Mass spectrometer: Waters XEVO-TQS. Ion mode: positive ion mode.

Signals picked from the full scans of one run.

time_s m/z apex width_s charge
571 712.550 2.1e7 16 -
572 686.563 2.4e7 16 -
574 240.266 2.5e7 54 -
574 715.366 2.4e7 32 -
576 535.629 2.4e7 13 -
576 240.330 2.3e7 24 -
576 694.628 2.1e7 9 -
578 737.193 2.6e7 8 -
578 833.842 2.4e7 25 -
579 833.778 2.3e7 9 -
580 714.470 2.3e7 6 -
582 737.129 2.5e7 27 -
582 240.010 2.4e7 16 -
582 513.801 2.4e7 11 -
584 757.483 2.3e7 14 -
588 834.098 2.1e7 13 -
589 715.366 2.2e7 10 -
592 736.745 2.2e7 14 -
